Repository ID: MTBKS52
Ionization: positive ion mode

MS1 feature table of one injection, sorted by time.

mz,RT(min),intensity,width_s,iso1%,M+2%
514.916,4.52,2.3e1,4,-,-
110.023,4.52,1.3e1,5,-,-
654.165,4.52,3.0e1,3,-,-
716.163,4.52,2.5e1,2,-,-
201.129,4.53,2.0e1,4,-,-
112.017,4.53,1.8e1,16,-,-
158.009,4.53,1.7e1,4,-,-
102.094,4.57,2.4e1,7,-,-
100.506,4.57,1.2e1,5,-,-
130.969,4.57,3.7e1,36,-,-
788.205,4.58,4.2e1,3,-,-
536.230,4.58,1.9e1,3,-,-
336.203,4.58,1.5e1,2,-,-
185.134,4.58,9.1e0,3,-,-
171.117,4.59,1.3e1,2,-,-
578.190,4.59,9.1e0,4,-,-
577.158,4.60,2.3e1,5,-,-
581.152,4.61,3.4e1,4,-,-
155.003,4.61,2.8e1,6,-,-
115.967,4.63,1.1e1,5,-,-
233.085,4.63,3.8e1,3,-,-
611.184,4.63,1.9e1,3,-,-
544.113,4.63,1.7e1,3,-,-
565.156,4.63,1.4e1,6,-,-
539.231,4.64,3.7e1,2,-,-
137.063,4.65,4.0e1,3,-,-
158.008,4.65,1.7e1,4,-,-
609.186,4.67,4.6e1,4,-,-
112.963,4.67,1.0e1,3,-,-
360.213,4.68,3.6e1,2,-,-
148.053,4.68,8.4e0,3,-,-
625.183,4.68,3.1e1,7,-,-
344.263,4.68,2.8e1,2,-,-
102.097,4.68,2.2e1,4,-,-
169.981,4.68,9.5e0,4,-,-
584.243,4.70,2.6e1,3,-,-
185.982,4.72,1.1e1,5,-,-
158.011,4.73,1.3e1,4,-,-
201.015,4.74,1.1e1,4,-,-
100.511,4.75,1.5e1,7,-,-
114.971,4.76,1.4e1,6,-,-
111.987,4.76,1.3e1,9,-,-
186.969,4.77,2.9e1,7,-,-
201.007,4.78,1.4e1,4,-,-
787.213,4.79,1.5e1,8,-,-
172.000,4.80,1.1e1,4,-,-
577.162,4.81,4.7e1,9,-,-
155.007,4.81,3.5e1,8,-,-
102.093,4.82,2.9e1,4,-,-
758.027,4.82,1.9e1,5,-,-
624.270,4.82,1.7e1,4,-,-
147.047,4.84,4.3e1,3,-,-
158.006,4.84,1.6e1,10,-,-
209.157,4.85,2.5e1,4,-,-
1624.381,4.85,2.3e1,2,-,-
380.227,4.85,8.4e0,4,-,-
211.137,4.86,2.6e1,4,-,-
772.630,4.87,4.7e1,5,-,-
1594.333,4.87,4.6e1,4,83,-
826.129,4.87,4.4e1,3,-,-
1541.431,4.87,4.1e1,4,-,-
798.185,4.87,3.6e1,3,-,-
1565.335,4.87,2.7e1,3,-,-
414.074,4.87,1.8e1,4,-,-
1597.363,4.87,1.7e1,4,-,-
778.051,4.87,1.1e1,3,-,-
413.069,4.88,3.7e1,2,-,-
870.153,4.88,1.7e1,2,-,-
648.081,4.89,3.2e1,5,-,-
625.184,4.90,3.0e1,5,-,-
708.111,4.90,2.0e1,3,-,-
626.310,4.90,1.2e1,3,-,-
251.190,4.92,8.5e0,3,-,-
596.290,4.94,3.7e1,4,-,-
331.158,4.95,2.7e1,3,-,-
517.160,4.95,1.5e1,4,-,-
177.048,4.95,1.1e1,3,-,-
579.178,4.96,3.4e1,2,-,-
514.169,4.96,1.2e1,3,-,-
567.191,4.96,3.7e1,5,-,-
495.146,4.96,2.6e1,4,-,-
111.982,4.96,1.4e1,7,-,-
139.972,4.96,9.1e0,4,-,-
186.961,4.97,2.9e1,15,-,-
110.020,4.97,1.4e1,16,-,-
355.131,4.98,3.6e1,4,-,-
700.204,4.98,3.5e1,4,-,-
142.969,5.00,9.0e0,4,-,-
510.243,5.01,4.2e1,2,-,-
115.969,5.01,1.4e1,3,-,-
570.319,5.02,2.4e1,3,-,-
538.269,5.02,1.4e1,3,-,-
673.199,5.02,9.1e0,5,-,-
594.276,5.03,4.9e1,6,-,-
738.113,5.03,2.4e1,2,-,-
155.007,5.04,2.8e1,4,-,-
701.183,5.04,2.5e1,3,-,-
112.020,5.07,1.7e1,10,-,-
100.508,5.07,1.1e1,5,-,-
128.956,5.07,3.8e1,15,-,-
102.095,5.07,2.2e1,9,-,-
158.008,5.08,1.9e1,8,-,-
478.120,5.10,3.1e1,3,-,-
186.955,5.10,2.3e1,6,-,-
378.250,5.10,1.4e1,3,-,-
145.055,5.11,1.8e1,3,-,-
794.139,5.12,1.3e1,3,-,-
317.043,5.12,4.9e1,4,-,-
552.259,5.13,3.5e1,3,-,-
100.510,5.13,1.5e1,6,-,-
394.219,5.15,1.6e1,2,-,-
115.969,5.16,1.1e1,5,-,-
594.282,5.17,2.2e1,8,-,-
102.092,5.17,2.2e1,5,-,-
588.327,5.17,1.8e1,3,-,-
800.211,5.17,1.3e1,4,-,-
115.965,5.17,1.2e1,10,-,-
607.157,5.18,1.6e1,4,-,-
503.197,5.20,3.8e1,3,-,-
433.129,5.20,2.8e1,3,-,-
158.004,5.22,1.9e1,7,-,-
105.036,5.23,2.0e1,3,-,-
743.256,5.24,1.6e1,2,-,-
550.218,5.24,1.1e1,5,-,-
130.009,5.24,1.0e1,7,-,-
155.004,5.25,2.7e1,7,-,-
156.970,5.26,9.1e0,3,-,-
143.964,5.28,9.1e0,5,-,-
592.069,5.29,4.9e1,4,-,-
593.048,5.29,2.3e1,3,-,-
541.127,5.29,2.1e1,3,-,-
525.126,5.29,3.8e1,5,-,-
633.089,5.29,2.4e1,3,-,-
330.081,5.29,1.4e1,4,-,-
757.208,5.30,4.8e1,5,-,-
469.051,5.30,1.8e1,4,-,-
590.091,5.31,2.6e1,3,-,-
185.990,5.31,1.1e1,4,-,-
186.963,5.32,3.0e1,9,-,-
509.124,5.32,1.5e1,3,-,-
112.018,5.33,1.8e1,16,-,-
507.126,5.34,4.4e1,4,-,-
211.095,5.34,1.4e1,3,-,-
948.453,5.34,9.1e0,4,-,-
845.225,5.34,5.1e1,3,-,-
416.265,5.34,3.7e1,2,-,-
102.093,5.34,2.0e1,13,-,-
993.309,5.34,1.8e1,3,-,-
137.100,5.35,2.2e1,3,-,-
267.079,5.35,2.1e1,3,-,-
182.981,5.35,2.0e1,3,-,-
111.989,5.36,1.1e1,3,-,-
100.511,5.36,1.1e1,14,-,-
110.020,5.37,1.8e1,5,-,-
115.967,5.37,1.1e1,7,-,-
155.005,5.38,2.7e1,5,-,-
223.140,5.38,2.2e1,3,-,-
172.002,5.40,9.1e0,6,-,-
520.240,5.42,3.2e1,6,-,-
775.217,5.44,1.8e1,4,-,-
772.202,5.45,9.1e0,4,-,-
130.969,5.48,4.9e1,24,-,-
392.270,5.48,2.2e1,4,-,-
509.149,5.49,1.7e1,3,-,-
155.005,5.50,2.4e1,8,-,-
771.221,5.51,3.4e1,6,-,-
761.232,5.52,2.3e1,3,-,-
747.213,5.52,1.6e1,3,-,-
759.210,5.53,4.4e1,4,-,-
790.146,5.53,1.3e1,5,-,-
681.205,5.53,8.3e0,6,-,-
672.224,5.54,1.0e1,4,-,-
154.998,5.55,2.9e1,4,-,-
801.230,5.56,4.6e1,4,-,-
186.963,5.56,3.4e1,3,-,-
112.015,5.56,1.8e1,5,-,-
715.204,5.56,3.4e1,4,-,-
102.093,5.56,2.1e1,11,-,-
801.218,5.57,5.0e1,4,-,-
557.179,5.57,3.0e1,4,53,-
111.982,5.59,1.8e1,3,-,-
159.977,5.59,9.1e0,3,-,-
100.509,5.60,1.6e1,14,-,-
110.020,5.60,1.5e1,10,-,-
114.968,5.60,1.4e1,4,-,-
158.006,5.61,1.7e1,10,-,-
128.957,5.62,4.5e1,15,-,-
142.966,5.62,1.2e1,8,-,-
112.020,5.63,2.4e1,24,-,-
155.005,5.64,2.9e1,6,-,-
236.936,5.64,9.1e0,3,-,-
143.963,5.66,1.3e1,4,-,-
803.261,5.67,3.9e1,4,-,-
169.985,5.68,1.6e1,5,-,-
110.018,5.68,1.5e1,6,-,-
102.014,5.70,8.5e0,2,-,-
114.974,5.71,1.3e1,14,-,-
671.191,5.72,1.2e1,2,-,-
390.190,5.72,1.0e1,3,-,-
111.984,5.72,1.8e1,7,-,-
771.228,5.73,5.0e1,5,-,-
186.961,5.73,2.9e1,13,-,-
100.512,5.75,1.2e1,4,-,-
111.521,5.75,8.7e0,3,-,-
493.142,5.77,2.8e1,4,-,-
110.021,5.80,1.8e1,9,-,-
100.508,5.81,1.7e1,4,-,-
754.256,5.83,2.5e1,3,-,-
759.228,5.83,1.7e1,3,-,-
556.170,5.84,1.5e1,4,-,-
177.060,5.84,9.1e0,3,-,-
185.990,5.85,1.5e1,6,-,-
112.016,5.86,2.6e1,15,-,-
329.986,5.88,5.5e1,3,-,-
281.961,5.88,9.1e0,3,-,-
110.023,5.89,1.3e1,5,-,-
515.251,5.91,3.2e1,3,-,-
169.976,5.91,9.4e0,4,-,-
111.983,5.92,2.3e1,5,-,-
186.957,5.93,2.6e1,5,-,-
341.146,5.93,2.5e1,3,-,-
102.095,5.93,2.0e1,9,-,-
185.984,5.93,1.4e1,3,-,-
358.153,5.94,4.7e1,4,-,-
1470.248,5.94,1.2e1,5,-,-
155.000,5.95,3.3e1,7,-,-
201.010,5.96,2.2e1,5,-,-
1466.678,5.96,2.0e1,5,-,-
1028.954,5.96,1.3e1,3,-,-
145.933,5.96,1.0e1,8,-,-
130.014,5.96,9.4e0,4,-,-
158.004,6.00,1.9e1,4,-,-
155.004,6.01,2.6e1,5,-,-
100.510,6.01,1.8e1,12,-,-
102.019,6.04,1.1e1,4,-,-
353.085,6.05,1.8e1,4,-,-
660.220,6.07,2.8e1,3,-,-
765.233,6.07,9.5e0,5,-,-
169.981,6.09,1.3e1,4,-,-
114.968,6.09,1.3e1,6,-,-
130.015,6.09,9.1e0,6,-,-
186.964,6.10,3.2e1,2,-,-
171.996,6.10,1.3e1,4,-,-
690.222,6.11,5.1e1,6,-,-
671.209,6.11,3.3e1,5,-,-
201.007,6.11,1.6e1,3,-,-
128.954,6.11,4.8e1,24,-,-
154.998,6.11,2.5e1,5,-,-
139.986,6.11,1.4e1,4,-,-
130.969,6.14,5.2e1,48,-,-
112.965,6.16,1.0e1,2,-,-
102.093,6.17,2.4e1,17,-,-
159.971,6.18,1.2e1,8,-,-
110.020,6.19,2.3e1,30,-,-
143.961,6.19,1.1e1,12,-,-
185.988,6.21,1.8e1,7,-,-
130.014,6.21,1.0e1,5,-,-
186.961,6.22,3.4e1,5,-,-
100.512,6.22,1.5e1,12,-,-
761.213,6.22,8.9e0,4,-,-
155.007,6.23,3.2e1,6,-,-
823.342,6.23,1.6e1,5,65,-
114.972,6.23,1.3e1,4,-,-
115.966,6.25,1.6e1,9,-,-
169.987,6.27,1.3e1,5,-,-
130.970,6.28,4.8e1,22,-,-
184.995,6.28,1.1e1,3,-,-
431.142,6.30,4.7e1,5,-,-
128.956,6.30,3.9e1,9,-,-
111.519,6.30,9.1e0,4,-,-
158.005,6.31,2.2e1,6,-,-
111.524,6.31,1.0e1,8,-,-
481.324,6.32,3.8e1,4,-,-
155.001,6.32,2.8e1,7,-,-
186.960,6.33,3.6e1,7,-,-
161.137,6.33,3.2e1,3,-,-
301.260,6.33,2.9e1,3,-,-
714.308,6.33,2.2e1,5,-,-
895.281,6.33,9.0e0,4,-,-
115.966,6.34,1.9e1,3,-,-
478.154,6.35,1.9e1,4,-,-
475.135,6.35,1.6e1,3,-,-
102.094,6.37,2.5e1,3,-,-
442.268,6.38,2.5e1,5,-,-
130.012,6.38,1.3e1,2,-,-
810.290,6.38,4.9e1,4,-,-
825.308,6.38,2.9e1,4,-,-
102.019,6.38,1.0e1,11,-,-
802.240,6.39,4.4e1,6,-,-
775.215,6.39,1.3e1,5,-,-
874.175,6.40,4.6e1,4,-,-
111.982,6.40,1.8e1,3,-,-
1539.488,6.40,1.3e1,4,-,-
547.302,6.41,4.5e1,3,-,-
556.165,6.41,4.5e1,5,-,-
177.057,6.41,3.7e1,4,-,-
417.082,6.41,2.8e1,3,-,-
281.231,6.41,2.6e1,3,-,-
806.209,6.41,2.5e1,2,-,-
817.204,6.41,2.3e1,4,-,-
879.178,6.41,1.8e1,4,-,-
806.698,6.41,1.5e1,4,-,-
128.953,6.42,4.1e1,7,-,-
743.216,6.42,2.6e1,5,-,-
876.200,6.42,1.1e1,5,-,-
823.284,6.44,9.1e0,2,-,-
269.138,6.47,1.6e1,4,-,-
182.986,6.48,1.9e1,4,-,-
115.969,6.49,2.0e1,3,-,-
166.091,6.49,1.0e1,5,-,-
102.094,6.50,2.0e1,6,-,-
185.988,6.50,1.5e1,3,-,-
171.988,6.50,1.3e1,6,-,-
143.962,6.51,1.1e1,7,-,-
117.940,6.53,9.1e0,3,-,-
186.961,6.55,3.5e1,10,-,-
100.014,6.56,9.1e0,3,-,-
114.960,6.57,1.3e1,4,-,-
142.963,6.57,9.1e0,5,-,-
801.319,6.60,1.8e1,3,-,-
128.955,6.60,5.2e1,73,-,-
185.989,6.60,1.6e1,6,-,-
549.317,6.61,3.3e1,6,-,-
800.301,6.61,1.7e1,3,-,-
115.964,6.63,1.4e1,9,-,-
801.293,6.63,1.2e1,2,-,-
315.246,6.64,2.9e1,3,-,-
139.989,6.65,1.4e1,6,-,-
111.985,6.66,1.8e1,14,-,-
155.000,6.67,3.3e1,8,-,-
186.959,6.68,3.2e1,6,-,-
158.004,6.68,2.2e1,10,-,-
201.009,6.69,2.2e1,6,-,-
112.968,6.69,1.4e1,5,-,-
145.932,6.73,1.2e1,6,-,-
156.987,6.77,9.1e0,4,-,-
100.510,6.79,2.1e1,25,-,-
130.009,6.79,1.5e1,11,-,-
112.963,6.79,1.4e1,4,-,-
143.961,6.80,1.2e1,10,-,-
155.002,6.82,3.7e1,2,-,-
102.093,6.82,2.6e1,17,-,-
182.986,6.82,2.8e1,12,-,-
112.959,6.82,1.3e1,8,-,-
185.986,6.84,1.3e1,3,-,-
115.970,6.87,2.1e1,4,-,-
155.003,6.88,3.2e1,4,-,-
201.012,6.91,2.3e1,9,-,-
169.983,6.93,1.7e1,4,-,-
130.970,6.94,5.3e1,28,-,-
112.958,6.95,1.5e1,5,-,-
149.954,6.96,8.5e0,3,-,-
599.317,6.98,4.9e1,6,-,-
159.963,6.98,1.5e1,4,-,-
184.985,6.98,1.3e1,6,-,-
102.014,6.99,1.1e1,3,-,-
102.093,7.00,2.2e1,19,-,-
182.988,7.01,2.4e1,9,-,-
600.331,7.03,1.9e1,3,-,-
497.155,7.04,2.8e1,5,-,-
330.080,7.04,1.3e1,4,-,-
186.960,7.05,3.7e1,25,-,-
112.961,7.05,9.8e0,4,-,-
115.972,7.07,1.6e1,6,-,-
201.016,7.08,2.4e1,4,-,-
169.979,7.08,1.5e1,8,-,-
143.958,7.09,1.9e1,4,-,-
528.165,7.10,5.4e1,7,-,-
529.161,7.10,1.5e1,5,-,-
559.269,7.10,1.4e1,5,-,-
366.149,7.12,1.2e1,6,-,-
365.140,7.13,5.1e1,3,-,-
621.443,7.13,1.8e1,6,-,-
424.166,7.13,1.8e1,5,-,-
111.986,7.13,1.8e1,4,-,-
295.228,7.13,1.4e1,4,-,-
352.231,7.14,5.5e1,7,-,-
374.295,7.14,4.9e1,7,-,-
213.152,7.14,3.6e1,3,-,-
346.259,7.15,3.3e1,6,-,-
764.292,7.15,1.6e1,4,-,-
163.039,7.15,1.4e1,4,-,-
375.290,7.15,9.1e0,3,-,-
133.103,7.16,2.2e1,6,-,-
178.138,7.16,1.1e1,3,-,-
681.420,7.18,4.2e1,6,-,-
716.383,7.18,2.5e1,5,-,-
135.120,7.18,1.9e1,4,-,-
585.433,7.18,1.3e1,4,-,-
111.520,7.18,1.0e1,8,-,-
307.091,7.19,4.1e1,6,-,-
177.130,7.19,4.1e1,6,-,-
213.155,7.19,3.4e1,4,-,-
311.232,7.19,3.3e1,6,-,-
235.170,7.19,3.1e1,7,-,-
557.168,7.19,2.5e1,5,-,-
135.117,7.19,2.0e1,5,-,-
487.350,7.19,2.0e1,4,-,-
382.148,7.19,1.9e1,3,-,-
167.144,7.19,1.5e1,7,-,-
